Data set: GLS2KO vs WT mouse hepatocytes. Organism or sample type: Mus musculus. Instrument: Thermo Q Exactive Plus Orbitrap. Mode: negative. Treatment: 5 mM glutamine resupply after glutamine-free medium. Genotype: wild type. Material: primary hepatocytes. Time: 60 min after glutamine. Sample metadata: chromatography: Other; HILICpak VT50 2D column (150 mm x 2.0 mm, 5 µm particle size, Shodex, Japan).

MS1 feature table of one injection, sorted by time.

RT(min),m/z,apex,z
49.04,244.9860,1.6e5,1
49.04,242.9903,1.1e5,1
49.04,370.9137,9.3e4,-
49.04,68.9959,9.2e4,-
49.04,126.9260,7.0e4,-
49.04,126.8588,6.0e4,-
49.06,98.8486,1.7e5,-
49.06,99.0498,1.7e5,-
49.06,100.8425,5.7e4,-
49.06,101.0498,5.4e4,-
49.06,180.9899,4.7e4,-
49.07,126.7600,1.3e5,-
49.07,265.1485,1.2e5,1
49.07,146.9878,4.8e4,-
49.12,68.9959,1.1e5,-
49.12,126.8855,5.3e4,-
49.12,84.9909,4.4e4,-
49.13,212.9798,1.5e5,-
49.13,126.7600,1.1e5,-
49.13,342.9267,1.1e5,-
49.13,526.1868,4.2e4,1
49.15,126.9524,5.9e4,-
49.15,126.2140,5.3e4,-
49.15,162.9828,4.3e4,-
49.17,68.9959,1.2e5,-
49.17,194.9892,7.0e4,-
49.17,369.9549,6.6e4,1
49.17,349.9553,6.1e4,-
49.17,101.0246,5.2e4,-
49.17,126.8584,5.0e4,-
49.17,130.9928,5.0e4,-
49.17,150.9488,4.5e4,-
49.17,512.1716,4.1e4,1
49.19,118.0050,1.6e5,-
49.19,313.8917,6.9e4,-
49.20,68.9959,8.7e4,-
49.20,149.9949,6.0e4,-
49.20,82.9544,5.2e4,-
49.23,101.0500,8.8e4,-
49.23,189.9012,5.8e4,-
49.26,126.8590,4.2e4,-
49.28,127.0522,1.3e5,-
49.29,126.7603,6.5e4,-
49.29,105.9606,6.4e4,-
49.30,300.9547,1.3e5,-
49.30,328.9418,1.1e5,-
49.30,68.9959,8.8e4,-
49.30,274.0341,7.1e4,1
49.30,448.6511,6.8e4,-
49.30,330.9389,3.7e4,-
49.32,98.9176,4.8e4,-
49.35,269.1317,9.5e4,-
49.35,341.9986,4.0e4,-
49.36,82.9544,1.6e5,-
49.36,98.9811,8.9e4,-
49.36,224.8820,4.3e4,-
49.38,327.9829,2.1e5,1
49.38,98.9283,4.6e4,-
49.39,377.9854,7.6e4,-
49.39,374.9946,5.6e4,-
49.41,98.9629,2.1e5,-
49.41,98.9171,1.9e5,-
49.41,98.4728,1.4e5,-
49.41,98.9621,7.4e4,-
49.41,100.4555,4.8e4,-
49.42,100.8433,1.1e5,-
49.42,259.9764,9.3e4,-
49.42,200.9029,8.4e4,-
49.42,100.9130,6.4e4,-
49.43,304.0208,2.0e5,-
49.43,100.9321,1.9e5,-
49.43,84.9514,1.7e5,-
49.43,243.9637,1.6e5,-
49.43,289.0114,1.3e5,-
49.43,198.9059,1.2e5,-
49.43,100.9791,9.0e4,-
49.43,100.9610,8.1e4,-
49.43,245.9608,8.0e4,-
49.43,316.0394,7.9e4,-
49.43,290.0121,6.0e4,-
49.45,257.9796,1.2e5,-
49.45,100.9604,1.2e5,-
49.45,100.9797,6.4e4,-
49.45,101.4404,5.0e4,-
49.46,272.4532,5.7e4,-
49.46,271.5361,5.5e4,-
49.46,274.4555,3.7e4,-
49.47,99.4288,1.2e5,-
49.49,98.4733,1.3e5,-
49.49,314.0425,1.2e5,-
49.50,98.9351,2.3e5,-
49.50,317.0251,7.7e4,-
49.50,100.9596,6.4e4,-
49.50,315.0014,4.0e4,-
49.53,300.9857,1.1e5,-
49.53,302.9827,7.1e4,-
49.54,327.9829,2.5e5,1
49.54,320.0159,1.3e5,-
49.54,341.9986,5.3e4,-
49.54,224.8820,4.6e4,-
49.54,285.9357,3.8e4,-
49.56,101.0505,1.2e5,-
49.56,98.9636,1.0e5,-
49.59,68.9959,1.2e5,-
49.59,126.9246,5.6e4,-
49.59,342.9574,3.6e4,-
49.60,330.9388,4.5e4,-
49.62,126.9524,6.3e4,-
49.63,328.9417,1.3e5,-
49.63,126.8584,6.3e4,-
49.64,316.7401,1.2e5,-
49.64,126.9250,8.1e4,-
49.64,274.0340,8.0e4,1
49.64,344.9812,5.4e4,-
49.64,127.6019,5.2e4,-
49.64,126.2144,4.8e4,-
49.66,226.9952,5.0e4,-
49.67,174.0776,2.4e5,1
49.67,126.7601,1.7e5,-
49.67,68.9960,1.4e5,-
49.67,250.8409,8.7e4,-
49.67,107.0253,4.8e4,-
49.69,328.5139,7.8e4,-
49.73,126.9517,9.7e4,-
49.73,226.8309,8.5e4,-
49.73,318.7384,5.9e4,-
49.73,127.2545,5.0e4,-
49.73,129.0196,4.4e4,-
49.73,142.0512,4.0e4,-
49.73,85.0046,3.8e4,-
49.74,102.0563,9.7e4,-
49.74,71.0140,4.3e4,-
49.76,98.8487,1.1e5,-
49.76,126.2136,8.8e4,-
49.77,126.9254,9.6e4,-
49.79,211.8832,4.5e4,-
49.80,115.0040,1.7e5,-
49.83,126.8755,4.8e4,-
49.83,415.9605,4.5e4,-
49.83,69.0096,4.3e4,-
49.85,413.9449,5.9e4,-
49.85,126.9347,5.1e4,-
49.86,189.9012,8.2e4,-
49.86,384.9292,8.1e4,-
49.86,87.0090,4.3e4,-
49.86,170.9973,3.9e4,-
49.87,126.8581,8.4e4,-
49.87,100.9611,5.1e4,-
49.90,357.9014,4.4e4,-
49.92,126.9250,1.7e5,-
49.92,126.8854,1.7e5,-
49.93,126.8851,2.0e5,-
49.93,327.3002,1.4e5,-
49.93,126.8585,1.2e5,-
49.93,341.2768,4.8e4,-
49.95,126.9272,6.6e4,-
49.98,126.8847,1.9e5,-
49.98,126.8760,4.7e4,-
49.99,115.0040,1.3e5,1
49.99,127.6026,1.1e5,-
50.03,126.8855,1.7e5,-
50.05,126.9254,1.6e5,-
50.05,127.2547,5.7e4,-
50.06,448.6508,2.4e5,-
50.06,586.8908,1.5e5,-
50.08,126.8583,1.3e5,-
50.08,126.9513,1.1e5,-
50.10,126.9260,1.9e5,-
50.10,327.9900,3.7e4,-
50.12,126.8757,5.6e4,-
50.15,126.8853,1.7e5,-
50.15,126.9519,1.5e5,-
50.15,126.8592,1.2e5,-
50.15,127.2541,5.1e4,-
50.16,126.9254,1.8e5,-
50.16,126.8841,1.3e5,-
50.17,340.9030,7.3e4,-
50.17,328.5180,5.3e4,-
50.19,126.2138,1.5e5,-
50.19,126.8587,1.5e5,-
50.25,127.2548,1.0e5,-
50.26,126.8592,1.7e5,-
50.26,342.5692,7.8e4,-
50.26,126.7610,5.6e4,-
50.30,126.8576,9.8e4,-
50.30,337.7407,4.8e4,-
50.34,126.9518,2.2e5,-
50.34,126.8839,1.6e5,-
50.34,156.0307,1.2e5,-
50.34,103.0403,1.2e5,-
50.34,101.0246,7.0e4,-
50.34,343.9022,6.4e4,-
50.34,210.8670,4.8e4,-
50.34,156.0670,4.8e4,-
50.34,160.0619,4.1e4,-
50.34,132.9920,3.9e4,-
50.34,343.9296,3.7e4,-
50.36,126.2138,2.3e5,-
50.36,325.0421,5.3e4,-
50.36,330.8092,4.8e4,-
50.37,126.8847,1.4e5,-
50.40,126.9247,2.4e5,-
50.41,127.0152,6.7e4,-
50.43,126.8586,2.4e5,-
50.43,126.9254,2.2e5,-
50.43,127.2544,1.6e5,-
50.43,302.9939,5.8e4,-
50.44,314.8952,4.5e4,-
50.46,330.8112,4.9e4,-
50.47,310.9021,7.3e4,-
50.47,327.8253,6.1e4,-
50.48,529.8677,8.9e4,-
50.48,342.9206,8.5e4,-
50.48,132.9920,5.0e4,-
50.48,385.9136,4.2e4,-
50.48,328.1012,3.8e4,-
50.50,341.2775,1.4e5,-
50.51,127.6018,2.0e5,-
50.51,342.5693,1.7e5,-
50.51,126.2132,1.4e5,-
50.51,327.9890,6.5e4,-
50.51,356.6248,5.8e4,-
50.51,327.8228,5.7e4,-
50.51,121.0298,4.2e4,-
50.52,329.9139,4.5e4,-
50.54,327.7141,3.9e4,-
50.57,127.2547,2.5e5,-
50.58,165.0197,1.1e5,-
50.58,292.7740,5.0e4,-
50.59,126.8752,1.5e5,-
50.61,126.9342,1.6e5,-
50.62,126.8578,2.4e5,-
50.62,126.2148,1.6e5,-
50.62,126.8802,6.4e4,-
50.63,126.5585,6.0e4,-
50.65,126.8756,2.0e5,-
50.65,126.9359,1.6e5,-
50.65,300.8795,5.7e4,-
50.65,126.7190,4.7e4,-
50.65,127.5249,4.4e4,-
50.69,328.5170,2.1e5,-
50.71,342.5718,8.7e4,-
50.71,194.8928,6.2e4,-
50.71,702.8421,5.4e4,-
50.73,172.9109,2.4e5,-
50.73,645.8197,1.3e5,-
50.73,134.0492,9.7e4,-
50.74,830.9980,8.5e4,-
50.76,126.8764,1.8e5,-
50.78,253.8097,5.5e4,-
50.80,134.0490,9.6e4,-
50.80,325.0419,5.9e4,-
50.80,127.6097,5.2e4,-
50.81,126.9347,1.8e5,-
50.81,126.8760,1.8e5,-
50.81,126.8701,5.9e4,-
50.81,781.7752,4.2e4,-
50.82,126.5588,6.0e4,-
50.84,888.6256,2.0e5,-
50.84,355.2524,7.0e4,-
50.84,356.6250,6.7e4,-
50.84,381.4742,6.4e4,-
50.84,379.9559,5.6e4,-
50.85,134.0493,1.2e5,-
50.85,384.9294,5.7e4,-
50.86,126.8752,1.6e5,-
50.86,472.8467,1.4e5,-
50.86,126.8893,1.2e5,-
50.86,126.8775,9.0e4,-
50.86,126.9307,6.4e4,-
50.89,210.8670,5.6e4,-
50.91,126.9357,1.4e5,-
50.92,127.2544,2.1e5,-
50.92,342.5693,1.6e5,-
50.96,327.8259,6.9e4,-
50.96,327.9904,6.6e4,-
50.96,330.8101,6.3e4,-
50.96,314.8954,4.2e4,-
50.96,370.9580,4.1e4,-
50.97,127.6030,1.4e5,-
50.97,343.9024,6.6e4,-
51.02,126.8858,2.1e5,-
51.02,128.0356,1.9e5,-
51.02,448.6509,1.8e5,1
51.02,102.0563,9.0e4,-
51.03,301.9486,1.1e5,-
51.03,127.0152,5.9e4,-
51.03,126.8595,5.5e4,-
51.03,315.9641,4.7e4,-
51.03,96.9604,3.8e4,-
51.06,313.9672,1.2e5,-
51.09,126.9254,1.1e5,-
51.10,586.8910,1.5e5,-
51.10,384.9294,8.6e4,-
51.10,68.9959,4.5e4,-
51.12,310.9020,9.2e4,-
51.12,132.9921,6.8e4,-
51.12,380.8980,4.2e4,-
51.13,128.0355,1.8e5,-
51.13,298.8081,1.3e5,-
51.13,83.0254,1.3e5,-
51.15,126.9257,1.1e5,-
51.20,103.0404,1.2e5,-
51.20,170.9974,6.6e4,-
51.20,68.9960,5.1e4,-
51.22,126.7600,1.8e5,-
51.22,242.9903,8.1e4,-
51.22,357.9013,5.3e4,-
51.23,126.2141,9.9e4,-
51.29,248.8439,1.4e5,-
51.29,250.8410,4.5e4,-
51.29,100.9611,4.0e4,-
51.30,99.0498,9.6e4,-
51.30,372.6672,6.5e4,-
51.30,71.0125,4.0e4,-
51.32,371.2005,5.0e4,-
51.36,78.9191,5.3e4,-
51.38,126.8845,7.4e4,-
51.38,126.8761,4.3e4,-
51.39,360.7160,2.3e5,-
51.39,80.9170,5.6e4,-
51.40,362.7156,2.1e5,-
51.42,126.2141,8.5e4,-
51.45,126.9254,1.4e5,-
51.46,126.8854,1.6e5,-
51.46,126.9248,1.2e5,-
51.47,68.9959,4.9e4,-
51.49,126.2132,5.1e4,-
51.50,72.9933,9.3e4,-
51.54,126.7601,1.1e5,-
51.55,127.6023,6.6e4,-
51.56,126.9257,1.0e5,-
51.59,126.8585,8.6e4,-
51.61,126.8860,7.6e4,-
51.62,126.9258,8.1e4,-
51.65,127.0522,2.6e5,-
51.67,126.9523,7.7e4,-
51.67,126.8594,5.6e4,-
51.68,127.6020,7.0e4,-
51.68,126.2141,6.8e4,-
51.70,126.7601,2.1e5,-
51.73,99.0505,4.7e4,-
51.74,126.8585,8.1e4,-
51.74,126.9514,6.7e4,-
51.74,96.9604,6.2e4,-
51.74,126.9270,5.2e4,-
51.74,183.9925,4.5e4,-
51.75,117.0197,9.1e4,-
51.75,127.6019,6.1e4,-
51.75,100.9611,4.4e4,-
51.77,126.9522,7.9e4,-
51.77,126.5566,7.3e4,-
51.77,127.2547,4.6e4,-
51.80,126.9251,5.2e4,-
51.83,372.6665,3.7e4,-
51.84,126.7603,9.7e4,-
51.84,99.0497,8.4e4,-
51.84,98.8486,8.2e4,-
51.87,126.8851,5.3e4,-
51.87,98.8493,4.4e4,-
51.88,68.9960,3.8e4,-
51.91,316.7402,2.2e5,-
51.91,119.0353,1.9e5,-
51.91,78.9191,9.6e4,-
51.91,126.9347,4.5e4,-
51.91,100.9611,4.3e4,-
51.91,100.0043,3.9e4,-
51.94,127.6024,6.6e4,-
51.94,126.2140,6.6e4,-
51.96,126.8851,1.4e5,-
51.96,126.9246,1.2e5,-
51.96,126.9519,7.6e4,-
51.99,126.8855,1.3e5,-
51.99,126.8590,7.6e4,-
52.03,80.9170,1.0e5,-
52.03,126.9525,6.9e4,-
52.06,126.8853,1.3e5,-
52.06,126.9259,1.0e5,-
52.06,127.2549,4.5e4,-
52.08,126.8583,6.3e4,-
52.08,68.9959,3.8e4,-
52.09,126.2143,5.3e4,-
52.10,126.9250,1.1e5,-
52.12,98.8486,7.4e4,-
52.14,114.9366,2.6e5,-
52.14,126.8855,9.5e4,-
52.14,100.9535,8.0e4,-
52.14,218.9659,7.2e4,-
52.15,116.9349,1.2e5,-
52.15,126.9257,8.6e4,-
52.15,126.9516,7.4e4,-
52.15,99.0498,6.1e4,-
52.18,126.7603,1.2e5,-
52.18,96.9603,1.2e5,-
52.18,160.9119,5.4e4,-
52.18,68.9959,3.9e4,-
52.19,69.0096,5.8e4,-
52.19,123.9025,5.1e4,-
52.21,126.7597,2.6e5,-
52.21,99.0504,3.7e4,-
